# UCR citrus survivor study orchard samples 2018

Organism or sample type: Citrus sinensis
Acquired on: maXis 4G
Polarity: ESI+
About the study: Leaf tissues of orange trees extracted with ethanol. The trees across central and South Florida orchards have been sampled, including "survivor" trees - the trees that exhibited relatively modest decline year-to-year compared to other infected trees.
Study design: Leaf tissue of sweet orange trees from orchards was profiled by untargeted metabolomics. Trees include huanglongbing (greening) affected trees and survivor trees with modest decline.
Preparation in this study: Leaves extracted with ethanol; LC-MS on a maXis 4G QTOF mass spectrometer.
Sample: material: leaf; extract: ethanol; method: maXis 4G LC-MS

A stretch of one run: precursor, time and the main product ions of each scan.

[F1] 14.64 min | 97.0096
m/z:
78.9971,85.0071,85.9364,87.0004,88.0038,89.0032,97.0108
I(rel):
13.1,23.3,5.3,20.0,38.8,32.6,100.0

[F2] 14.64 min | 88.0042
m/z:
77.9990,78.9989,81.9370,85.0071
I(rel):
28.1,29.7,18.2,100.0

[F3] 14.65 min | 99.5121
m/z:
78.9994,79.9959,83.9967,87.0047,88.0042,89.0016,93.0040,96.0097,97.0093,98.0066
I(rel):
15.5,3.5,3.7,8.9,56.6,12.0,3.6,5.9,100.0,26.8

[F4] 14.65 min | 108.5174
m/z:
77.9984,85.0065,86.0069,87.0043,88.0050,95.0145,96.0093,97.0091,98.0138,99.0168,99.9493,105.0127,106.0138,106.9603
I(rel):
26.0,8.1,7.7,97.3,9.5,5.7,100.0,18.8,19.4,3.3,5.9,8.4,9.3,3.1

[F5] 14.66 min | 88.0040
m/z:
77.9975,79.0012,79.0952,81.9356,86.0043,88.0033
I(rel):
100.0,15.3,8.1,18.4,29.2,23.8

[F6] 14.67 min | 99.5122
m/z:
78.0000,78.9994,82.9988,87.0043,88.0049,89.0025,90.9488,93.0013,95.9154,96.0082,97.0091,97.1020,98.0065
I(rel):
9.5,23.9,11.1,29.8,48.9,17.0,5.7,7.4,4.4,23.9,100.0,4.2,42.6

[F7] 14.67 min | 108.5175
m/z:
77.9988,82.9959,86.0060,87.0034,96.0094,97.0101,98.0127,105.0152
I(rel):
21.5,8.3,5.8,100.0,47.2,6.9,5.5,4.3

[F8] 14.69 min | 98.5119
m/z:
77.9995,78.9999,87.0042,88.0045,93.0005,95.0118,96.0097,97.0096
I(rel):
26.0,3.8,100.0,15.3,3.1,6.0,66.8,16.7

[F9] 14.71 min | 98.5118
m/z:
77.9994,86.0061,87.0038,88.0053,95.0094,96.0090,97.0098
I(rel):
13.0,3.7,87.4,11.2,4.5,100.0,16.0

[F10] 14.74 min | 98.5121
m/z:
77.9976,82.9981,86.0066,87.0044,88.0049,96.0092,97.0100
I(rel):
18.9,4.0,3.3,100.0,3.7,71.0,8.4

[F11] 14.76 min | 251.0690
m/z:
143.9953,172.0075,173.0104,182.9315,186.0739,188.9532,190.8688,194.1275,206.0920,207.1096,208.9172,219.1778,219.9206,221.0614,222.8992,224.9312,226.9188,228.9244,231.0370,240.9107,244.8968,251.0698
I(rel):
7.8,7.0,7.2,9.1,7.2,6.8,7.8,10.6,7.6,8.2,7.6,8.0,6.8,12.0,8.2,7.4,8.0,15.0,7.0,13.7,8.5,100.0

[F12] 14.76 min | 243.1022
m/z:
128.0622,131.0485,159.0428,159.9682,163.1516,173.0594,175.0378,177.0412,177.9808,187.0416,189.0557,190.0600,200.0482,201.0553,211.0770,212.0823,213.0551,214.0679,215.0716,218.0712,219.0795,243.1034
I(rel):
5.6,35.9,9.5,5.8,5.1,6.7,10.7,4.9,6.0,13.3,70.6,7.2,8.1,20.8,6.0,4.5,6.8,6.2,6.4,9.2,9.2,100.0

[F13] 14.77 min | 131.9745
m/z:
85.0298,85.9461,86.0946,87.0047,88.0077,90.9020,90.9811,93.9258,97.9938,99.0155,104.0111,105.0695,109.0183,118.9060,118.9478,120.9623,121.9638,122.0231,123.0097,126.9656,126.9982,131.9732
I(rel):
19.0,33.9,33.9,23.8,38.1,60.7,29.2,31.0,38.7,22.6,24.4,16.7,22.0,18.5,23.2,16.7,100.0,42.3,22.0,40.5,30.3,45.8

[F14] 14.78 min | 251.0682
m/z:
84.0802,84.9591,107.0646,123.0415,124.9907,135.1164,156.9776,158.0464,170.9781,186.1703,190.9446,194.0554,194.9612,200.9259,200.9437,209.0768,219.0367,226.9341,227.0717,233.1162,234.1517,251.0694
I(rel):
4.9,4.4,4.7,4.7,4.5,4.3,4.1,5.5,4.8,4.3,4.3,4.4,8.1,4.8,4.7,4.7,4.4,4.1,4.5,4.1,5.2,100.0

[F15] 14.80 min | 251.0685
m/z:
121.1023,149.8907,163.0008,165.1246,167.9565,178.0744,184.9758,189.0586,189.1027,191.0968,196.0704,198.1963,199.0315,206.0152,211.9127,226.9247,237.8846,238.0155,241.9953,247.9995,248.1363,251.0698
I(rel):
5.0,3.9,4.3,3.5,5.0,6.9,3.5,4.8,4.5,5.3,3.9,5.8,4.4,4.7,3.7,12.5,4.9,4.7,4.1,7.0,4.2,100.0

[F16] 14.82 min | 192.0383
m/z:
84.9610,100.9559,105.0155,123.9641,128.9504,131.9711,135.0438,137.0433,146.0165,149.9386,167.0346,169.9582,170.0413,170.0710,172.0276,175.0393,180.0428,181.0313,186.0584,186.1183,187.0627,192.0383
I(rel):
66.2,30.1,28.6,64.6,94.7,39.1,100.0,30.1,34.6,35.3,47.4,33.1,91.7,38.4,91.7,29.3,34.6,81.2,30.1,32.3,34.6,95.5

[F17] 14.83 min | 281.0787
m/z:
83.0134,99.9862,142.9540,161.1360,162.9985,175.0406,181.0630,190.8706,193.0469,206.8725,216.0332,227.0450,231.8953,233.9387,234.9706,236.8847,241.8916,255.0612,272.0532,274.8565,279.1419,281.0804
I(rel):
12.6,11.4,10.2,14.4,11.1,12.3,13.2,11.4,10.2,13.2,18.3,11.7,19.2,11.1,21.3,15.6,11.4,11.7,21.6,15.3,13.5,100.0

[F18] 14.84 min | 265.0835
m/z:
115.9827,134.8568,142.0273,144.0199,155.0880,156.8869,159.0360,181.9508,182.0684,191.0640,193.9317,213.0625,215.0672,218.0704,220.9084,221.1887,225.8935,240.9792,241.0156,242.8923,251.8791,253.9017
I(rel):
28.5,21.2,24.1,24.1,29.2,40.9,21.9,49.6,21.2,20.4,24.1,39.4,26.3,100.0,20.4,24.8,33.6,26.3,35.8,21.2,21.9,29.2

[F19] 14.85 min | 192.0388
m/z:
81.0339,110.0097,113.9637,128.9491,135.0453,146.9835,147.0074,148.0582,148.9867,149.9557,155.0360,160.0182,164.9831,167.9605,169.0258,172.0269,173.1000,177.0395,181.0292,186.0625,189.0476,192.0385
I(rel):
28.7,20.9,41.0,66.8,46.3,24.6,21.3,20.1,17.6,18.0,18.8,45.5,21.3,17.6,23.8,54.9,20.5,20.9,30.7,18.8,22.9,100.0

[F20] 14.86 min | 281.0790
m/z:
84.9590,123.0409,129.0714,129.9763,147.0165,157.0643,188.8589,213.0241,213.0531,215.0419,216.0363,228.8673,236.8827,252.9395,257.9031,258.0757,259.8945,260.8921,263.0526,272.0678,279.1169,281.0757
I(rel):
17.1,8.8,7.5,8.1,7.7,12.8,7.7,7.7,19.9,8.1,11.3,9.6,7.9,8.5,7.7,9.4,24.1,10.5,7.9,12.2,10.5,100.0

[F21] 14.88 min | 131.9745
m/z:
77.9982,84.0816,85.9466,86.0976,90.9017,96.9652,97.0176,99.0012,100.0171,103.0567,104.0076,107.9504,108.9156,113.9618,115.9439,116.9975,117.0697,117.9352,118.9829,121.9665,122.0202,131.9781
I(rel):
30.5,19.2,37.1,89.8,31.1,19.2,21.0,31.1,24.0,20.4,62.9,39.5,25.1,71.2,20.4,19.2,20.4,18.6,19.2,21.6,100.0,55.7

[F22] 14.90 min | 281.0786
m/z:
113.9626,135.1146,148.9757,172.8630,189.0151,199.9729,200.0428,207.0375,208.8850,213.0575,213.8881,214.0567,216.0347,229.8968,230.0055,230.0891,230.9501,238.8736,239.0447,241.0479,257.0830,272.0376
I(rel):
73.7,47.5,47.5,60.0,53.7,46.3,53.7,53.7,65.0,75.0,45.0,47.5,100.0,46.3,52.5,45.0,66.2,45.0,70.0,47.5,45.0,50.0

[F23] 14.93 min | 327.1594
m/z:
172.8635,180.8855,183.0816,190.8720,202.8728,208.8833,213.0548,226.8938,239.0712,241.0499,255.0647,259.1020,262.8770,264.8745,271.0948,282.8845,285.1141,297.1107,303.0351,304.0705,311.1285,327.1613
I(rel):
9.0,8.3,11.8,19.5,10.2,18.1,13.2,17.8,24.4,18.9,11.6,12.0,7.0,19.3,25.2,39.5,22.6,29.9,7.3,9.4,9.2,100.0

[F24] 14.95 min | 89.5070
m/z:
77.9986,81.9384,81.9977,86.0064,87.0045
I(rel):
19.5,10.9,3.8,20.0,100.0

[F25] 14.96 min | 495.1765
m/z:
155.0832,187.0384,213.0548,214.0647,251.0705,260.9866,265.0838,266.0846,267.1010,268.1027,269.0894,378.1052
I(rel):
4.2,4.0,10.2,4.2,20.9,3.1,100.0,21.2,37.5,3.9,8.3,3.1

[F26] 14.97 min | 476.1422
m/z:
213.0562,229.0849,245.1193,251.0676,252.0685,269.0776,347.0241,371.1010
I(rel):
3.3,17.6,3.3,100.0,5.1,16.8,5.2,4.7

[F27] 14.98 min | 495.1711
m/z:
213.0544,229.0871,243.0601,251.0682,265.0842,266.0862,267.1011,268.0985,269.0814,285.1108,379.1069
I(rel):
7.1,3.9,3.1,24.7,100.0,19.4,28.4,5.1,3.0,6.8,3.5

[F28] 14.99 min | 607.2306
m/z:
163.1468,213.0568,243.1707,244.0690,281.0809,303.0514,345.2422,346.2427,347.2450,349.1417,350.1516,351.1443,362.0425,364.0203,371.1079,378.1045,386.1063,387.1042,395.1144,476.1345,491.1361,526.9539
I(rel):
5.1,13.6,15.8,5.3,7.6,6.1,28.5,24.4,6.3,100.0,13.2,5.0,4.9,7.7,8.5,5.9,16.9,8.3,5.1,5.5,14.7,4.9

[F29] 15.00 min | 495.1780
m/z:
185.0600,213.0555,229.0888,243.0635,251.0695,252.0692,265.0850,266.0864,267.1007,268.1044,269.0772,285.1087,378.1030
I(rel):
5.1,8.9,5.0,6.5,31.9,15.6,100.0,18.3,43.6,3.1,5.9,6.6,7.2

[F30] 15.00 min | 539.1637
m/z:
84.9594,150.0345,159.0314,181.1009,185.0645,213.0563,228.0805,229.0889,242.0924,243.1066,280.1339,281.0787,282.0864,299.0905,314.0424,381.7986,403.0851,407.0235,427.1342,432.6910,434.4341,495.8960
I(rel):
5.7,4.7,4.5,4.3,5.4,10.0,8.2,4.2,4.1,4.6,8.3,100.0,11.0,21.0,4.7,4.4,4.2,4.3,4.5,4.6,4.2,5.7

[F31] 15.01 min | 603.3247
m/z:
125.0573,185.0574,213.0553,214.0569,228.0752,229.0866,243.0657,243.1682,279.1617,345.2432,346.2477,349.1411,359.0172,361.2194,371.1097,374.0098,377.0362,377.1200,386.1053,395.1168,480.1491,492.1388
I(rel):
6.2,5.9,30.3,13.4,21.3,12.3,9.3,14.5,5.5,100.0,12.3,53.1,6.4,8.8,6.6,23.5,6.1,9.2,8.2,6.5,5.7,6.1

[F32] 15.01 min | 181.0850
m/z:
84.9595,88.9314,97.9684,112.9565,113.9640,127.0534,128.0652,128.9517,130.9671,131.9758,140.9535,141.0244,141.9592,151.0098,157.9728,159.0209,159.9695,160.0195,169.0208,170.0421,176.9868,181.0847
I(rel):
6.2,6.8,100.0,6.8,50.9,6.6,7.7,13.1,9.0,7.2,8.2,7.6,88.5,8.6,8.4,8.0,43.8,8.0,6.9,15.6,7.3,7.0

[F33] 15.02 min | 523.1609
m/z:
84.9576,141.0228,157.0181,213.0564,228.0779,228.9283,229.0517,229.0959,243.0623,245.1149,265.0833,266.0860,267.0958,268.0964,281.0793,282.0801,283.0677,299.0868,300.0887,348.0041,391.0379,520.1369
I(rel):
3.2,4.0,3.4,14.8,4.3,3.2,3.3,6.0,8.7,5.1,100.0,8.2,15.1,6.9,49.3,7.8,4.3,6.7,7.8,3.3,3.5,3.3

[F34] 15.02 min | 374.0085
m/z:
84.9608,91.0617,128.0607,132.0545,155.0895,157.0674,165.0726,177.9665,182.9234,185.0594,186.0667,213.0543,214.0594,228.0782,229.0872,230.0906,243.0683,305.0332,321.0173,349.0247,363.1266,367.0280
I(rel):
5.5,4.2,8.2,5.6,5.4,6.4,6.3,5.3,4.1,55.6,4.1,100.0,25.5,25.8,9.3,6.2,4.5,4.5,5.1,5.6,5.0,4.6

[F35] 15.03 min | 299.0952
m/z:
171.0783,172.0883,175.0403,182.0741,183.0769,185.0600,187.0401,201.0544,213.0553,214.0599,228.0769,229.0852,231.1038,245.1185,256.0432,260.9922,265.0520,269.0674,274.0567,281.0767,286.0694,297.0749
I(rel):
8.7,12.7,48.2,14.7,10.4,25.7,11.6,9.7,100.0,20.6,9.5,29.4,20.9,8.7,8.9,9.1,58.3,8.5,67.9,8.9,24.1,8.0
